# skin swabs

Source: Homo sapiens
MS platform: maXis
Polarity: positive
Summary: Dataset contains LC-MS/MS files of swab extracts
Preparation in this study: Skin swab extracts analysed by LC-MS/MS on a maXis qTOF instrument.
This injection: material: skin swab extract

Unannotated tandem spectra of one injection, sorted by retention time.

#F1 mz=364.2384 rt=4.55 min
strong (>30%): 226.2167 227.2181 339.2359 345.2711
medium (5-30%): 132.0319 200.1136 202.1429 219.0829 232.0774 260.0775 264.1674 282.1676 292.1619 309.2203 322.2022 323.1993 341.2296 346.2870 347.1861 347.2825 348.2627 353.2143 357.2412 362.2864
weak (<5%): 175.0702

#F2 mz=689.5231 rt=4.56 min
strong (>30%): 226.2157 345.2743
medium (5-30%): 227.2178 346.2793

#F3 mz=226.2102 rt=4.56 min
strong (>30%): 137.1358 145.9430 219.1597

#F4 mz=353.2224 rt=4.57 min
strong (>30%): 289.2163 317.2131 335.2167
medium (5-30%): 85.0635 135.1132 149.1297 165.0903 194.1229 206.1427 207.1393 215.1482 228.9455 233.1523 241.2071 243.2099 245.1797 249.2168 262.1873 269.1893 271.2021 272.2057 275.1570 283.1679 290.2273 291.1926 291.2222 306.2193 315.1987 319.2261 327.1824 335.2449 335.3382 336.2215 346.6949 351.1736 351.2133

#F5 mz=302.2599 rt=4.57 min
strong (>30%): 226.2158 227.2183 266.2480 267.2521 284.2515
medium (5-30%): 93.0568 149.1364 173.1315 176.1413 183.1754 184.1796 193.1043 223.1571 228.2289 241.2290 246.2224 248.2442 249.2463 257.1939 265.2350 270.2484 271.2424 285.2588 286.2729 300.2681
weak (<5%): 222.1828 264.2369

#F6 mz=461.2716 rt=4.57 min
strong (>30%): 226.2152 270.2426
medium (5-30%): 176.0873 181.0905 227.2139 236.0821 262.2497 271.2429 272.2568 328.2477 329.2519 347.1785 408.2590 444.2780 459.2682
weak (<5%): 99.0481 140.0701 215.1110 335.1819 339.2354 344.2896 368.1459 392.1931 425.2719

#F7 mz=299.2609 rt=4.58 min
strong (>30%): 226.2159 270.2412
medium (5-30%): 227.2197 271.2480 282.2611
weak (<5%): 281.2539

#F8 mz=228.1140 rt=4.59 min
strong (>30%): 181.1571 228.1177
medium (5-30%): 93.0694 121.1031 125.0948 131.0832 139.1113 145.9300 153.0195 163.0831 163.1510 171.1102 174.1334 182.1619 204.9570 209.1493 211.1642 226.2208

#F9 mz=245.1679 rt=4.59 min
strong (>30%): 97.1012 163.1447 164.1481 173.1373 182.1596 189.1173 200.1675 210.1504 227.1607 227.1854 228.1633 241.0499
medium (5-30%): 97.0727

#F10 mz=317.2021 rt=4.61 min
strong (>30%): 159.0811 163.1151 211.1408 213.1671 215.1390 261.1503 271.2015 272.2065 273.2199 299.2045 301.2191
medium (5-30%): 119.0460 123.1161 125.0932 133.1003 149.0946 161.0987 175.1750 182.1096 191.1134 198.1339 199.1487 200.1157 213.1271 226.2162 230.1559 243.1709 243.2079 253.1944 254.1982 256.2036 261.1267 289.2485 300.2004 315.1535 315.1989

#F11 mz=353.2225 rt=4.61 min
strong (>30%): 243.2086 261.2214 307.2239 333.2037 335.2227
medium (5-30%): 113.0932 119.0866 173.1307 174.1378 175.1484 187.9512 188.1140 189.1428 191.1358 200.1440 201.1646 203.1150 244.2151 259.1998 262.2217 271.2050 287.2025 289.2255 290.2194 315.1929 334.2083 336.2217 351.2067 353.2245
weak (<5%): 159.1140 176.1490 185.1359 190.1325 209.1293 277.1367 322.1758

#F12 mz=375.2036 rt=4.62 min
strong (>30%): 373.2011 373.2849
medium (5-30%): 118.0824 162.1208 181.1004 197.0248 208.1190 240.2326 270.2398 284.0976 299.1987 333.1961 335.1708 335.2207 349.2110 351.1033 352.8777 356.2785 367.7453

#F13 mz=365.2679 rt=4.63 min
strong (>30%): 307.2729
medium (5-30%): 95.0811 125.0926 126.0536 129.0705 142.0469 150.0913 158.0628 161.0579 197.0970 197.1356 198.1358 209.0240 231.1346 239.1419 240.2286 255.1679 256.1754 262.2141 263.2204 285.1813 287.1992 300.1889 301.1637 303.2382 307.1324 308.2729 309.2591 320.1761 333.1964 335.1324 338.7141 345.0513 349.1931 363.2065 363.2776

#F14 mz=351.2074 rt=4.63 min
strong (>30%): 333.2046
medium (5-30%): 105.0730 107.0845 173.1320 174.1416 189.1625 190.1648 201.1631 202.1642 243.2051 259.1534 259.2093 261.1800 261.2176 263.1605 271.2027 287.1993 305.2085 306.2149 314.1898 315.1953 317.2332 333.1567 334.2069 335.2300 340.6907 342.7693 351.2106
weak (<5%): 127.1089 133.0995 153.0909 244.2111 247.1541 285.1212 297.0722 317.2118

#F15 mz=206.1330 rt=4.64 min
strong (>30%): 76.0772 188.1246
medium (5-30%): 124.0749 202.0825

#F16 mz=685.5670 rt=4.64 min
strong (>30%): 109.1044 117.0971 133.0888 147.0497 147.0746 157.0833 192.0757 240.2334 254.2066 268.0944 343.2919 352.1551 365.2764 386.0997 556.2886
medium (5-30%): 184.1119 193.0463 233.1384 237.0858 254.1396 258.1877 261.1268 263.0923 294.8129 327.3145 334.2124 354.2154 381.2443 385.0828 396.1304 473.1468 609.2309 636.3544 647.3522 667.3564 683.8276

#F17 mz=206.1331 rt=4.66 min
strong (>30%): 155.1332 170.1145 188.1325

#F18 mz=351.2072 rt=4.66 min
strong (>30%): 287.1988 333.2072
medium (5-30%): 99.0055 107.0856 127.1148 139.0737 152.0810 159.1208 167.1041 168.1083 173.1398 175.0975 220.2035 231.1429 240.0160 241.1919 243.2191 245.1528 247.1756 285.1560 286.1779 287.1585 288.2070 289.2179 299.2072 303.1143 305.2105 315.1985 318.2180 331.2002 333.1645 333.3155 334.2160 334.2362 335.2194 349.1944

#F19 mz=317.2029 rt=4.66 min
strong (>30%): 89.0571 105.0771 119.0749 123.0853 131.0809 139.1155 145.1054 160.1261 163.1149 171.1405 174.1337 187.1100 203.1064 243.2110 247.1769 271.2041 272.2088 273.1818 283.0984 289.2251 297.1550 298.1866 298.2659 299.1587 301.2238 315.1656 315.1962 315.2699
medium (5-30%): 193.1160 214.0082 218.9716 269.1942 270.2360 271.1739

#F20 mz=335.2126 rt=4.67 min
strong (>30%): 128.0616 255.2052 269.1899 271.2051 273.2192 287.1997 289.2143 301.2200 333.2026
medium (5-30%): 136.1170 155.0863 159.1161 161.0957 163.1433 165.0909 167.1077 171.1163 174.1039 189.1689 191.1473 199.1493 215.1796 225.1611 243.2082 260.1376 272.2075 288.1917 289.1869 290.2338 291.2174 317.1703 317.2192 318.2228 319.1846 319.2182 333.1309

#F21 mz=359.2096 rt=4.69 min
strong (>30%): 357.2008
medium (5-30%): 103.0779 115.0855 119.0864 147.0949 212.0356 219.1279 226.2164 227.2162 228.1005 237.1661 254.2045 257.1500 287.2641 294.2224 305.2094 307.1988 319.1900 319.2226 335.2188 341.2039 342.2101

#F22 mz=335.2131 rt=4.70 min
strong (>30%): 219.1015 271.2051 289.2158
medium (5-30%): 95.0885 173.0959 243.2093 253.1920 272.2091 273.2242 290.2189 317.2070 318.2129
weak (<5%): 220.1021 230.1974 299.2001

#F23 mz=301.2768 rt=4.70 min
strong (>30%): 240.2309
medium (5-30%): 241.2335 255.2088

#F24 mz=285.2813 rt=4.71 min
strong (>30%): 240.2308
medium (5-30%): 97.9907 107.0802 164.0690 165.0901 183.1741 226.1071 226.2138 227.2035 241.1915 241.2385 244.1206 249.2593 267.1571 267.2510 270.2488
weak (<5%): 270.0501

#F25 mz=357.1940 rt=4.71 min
strong (>30%): 315.2535 341.2038 355.1858
medium (5-30%): 115.0914 127.0569 209.1510 226.2125 232.0652 248.1755 248.8968 274.2148 287.2576 304.1983 311.1307 325.3120 338.1956 338.8784 339.2354 354.6534

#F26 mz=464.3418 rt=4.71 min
strong (>30%): 87.0748 133.0837 147.0602 153.0528 160.0444 173.1298 177.1142 205.1406 219.1611 228.1259 231.1386 254.2021 261.1208 270.2345 276.1487 278.1600 307.2172 331.2130 333.2755 345.1492 357.2711 358.1406 371.2218 386.1438 395.2635 404.2106 418.3260 419.2053 424.0443 429.2040 441.1294 448.3241 448.8927 449.3816 461.3654 462.2365

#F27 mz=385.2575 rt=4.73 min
strong (>30%): 226.2145
medium (5-30%): 163.0752 227.2007 288.1947 329.1989
weak (<5%): 83.0738 117.0914 205.1563 349.2019 351.2082 367.2579

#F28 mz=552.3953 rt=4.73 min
strong (>30%): 124.0841 133.0830 147.0984 206.0562 270.2468 338.2191 359.2170 377.1769
medium (5-30%): 80.9388 103.0490 105.0912 177.1127 208.1027 228.1261 232.1535 253.1568 266.1720 278.1526 296.2354 309.2199 325.1297 341.2166 342.2055 345.1592 360.2276 365.2551 384.2177 389.1071 420.3286 436.8641 503.3102 506.4288 508.3836 511.1559 519.9995 527.0040

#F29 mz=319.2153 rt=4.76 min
strong (>30%): 127.0767 193.1205 212.2380 255.2096 256.2104 273.2239 303.1925
medium (5-30%): 99.0797 110.1049 119.0825 121.0988 139.0726 145.1036 161.0947 171.1193 193.0982 201.1620 203.1809 208.1449 216.1763 217.1230 223.1312 243.1292 243.1741 245.2183 252.3048 257.1920 271.2012 272.0903 272.1715 272.8926 275.1974 286.0237 289.2168 290.2136 301.2231

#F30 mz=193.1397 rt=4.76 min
strong (>30%): 82.0719 83.0725 121.0760 135.0449 175.0781

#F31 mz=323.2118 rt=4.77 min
strong (>30%): 173.1335 259.2061
medium (5-30%): 241.1954 260.2088 277.2168 278.2212 287.2017 288.2088 305.2094
weak (<5%): 157.1056 171.1137 306.2259

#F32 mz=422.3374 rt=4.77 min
strong (>30%): 133.1039 176.1347 286.2718 330.2977 420.3380
medium (5-30%): 102.0941 133.0848 155.0734 162.1070 177.1050 179.0906 198.1383 206.1387 226.2502 228.1230 250.1694 254.1602 256.2646 259.0784 270.2387 286.7686 287.2927 303.2660 331.2895 332.3156 349.2848 361.2023 377.1370 393.1630 395.1512 403.2535 405.2595 413.2347 420.2566 420.4376

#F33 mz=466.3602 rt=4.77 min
strong (>30%): 176.1287 330.3000
medium (5-30%): 100.0736 102.0638 103.0762 109.1029 111.0775 112.0720 133.0853 147.1012 177.1153 177.1358 182.0406 183.0651 198.2209 213.1649 223.0914 233.1130 238.1563 239.1622 270.2400 271.2431 285.2161 294.1919 298.1850 323.2185 331.2914 339.1641 342.3005 369.0132 374.3134 397.3367 452.9067 463.2381 464.2649 464.3487

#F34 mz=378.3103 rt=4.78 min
strong (>30%): 104.0714 170.1253 235.1410 239.0551 241.1778 256.2082 256.2622 270.2470 288.2487 301.2009 310.0630 339.1835 356.7187 357.0714 361.2303 376.1737 376.2020 376.2571 376.3022
medium (5-30%): 223.1245 341.1757 371.2125

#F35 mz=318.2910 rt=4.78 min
strong (>30%): 212.2386 255.2149 273.2202 289.2170 301.2176
medium (5-30%): 105.0697 107.0892 109.1007 133.1015 147.1129 161.1310 163.1145 171.1136 172.1226 188.1602 193.1238 197.1182 199.1673 202.0809 211.1364 217.1225 219.0983 243.2082 245.1567 250.1709 261.1450 263.1683 271.2076 272.1562 273.1881 274.2219 280.2610 291.2308 293.0614 299.2024 302.2180

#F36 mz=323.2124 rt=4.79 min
strong (>30%): 173.1323 259.2056 305.2131
medium (5-30%): 174.1344 237.1487 241.1947 260.2081 261.2146 277.2175 287.2031 288.2034 306.2126
weak (<5%): 113.0956 159.1168 161.1349 169.1221 278.2230

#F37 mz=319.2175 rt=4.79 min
strong (>30%): 255.2102 273.2216 301.2171
medium (5-30%): 107.0853 109.1007 123.1150 133.1019 171.1190 173.1340 179.1026 191.1449 193.1229 199.1484 200.1502 212.2373 245.2272 256.2131 274.2252 302.2210
weak (<5%): 95.0872 159.1159 205.1259 217.1229 217.1547 241.1983 263.1618

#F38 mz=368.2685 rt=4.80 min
strong (>30%): 107.0838 167.1115 323.2229 351.2156
medium (5-30%): 133.1756 155.0649 185.1364 189.1248 189.1642 190.0910 195.1301 205.1195 206.1256 241.1945 257.1869 257.2276 259.1961 265.1115 266.2459 271.1888 273.1784 275.1496 277.1393 285.1837 289.2213 309.1143 313.1699 321.2079 333.2050 336.1917 349.2915 350.2118 356.7084 357.1615 362.1698 366.2711

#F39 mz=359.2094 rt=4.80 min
strong (>30%): 240.2308
medium (5-30%): 115.0938 164.0768 241.2313 254.2531 319.2313 320.2437 341.2041 342.2041 357.2117
weak (<5%): 191.1420 245.2223 254.2209 285.2587 297.2542 323.1790 323.2026

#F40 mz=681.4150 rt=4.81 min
strong (>30%): 345.2030
medium (5-30%): 343.1882 346.2048 359.2191 360.2233 679.4214
weak (<5%): 177.1109
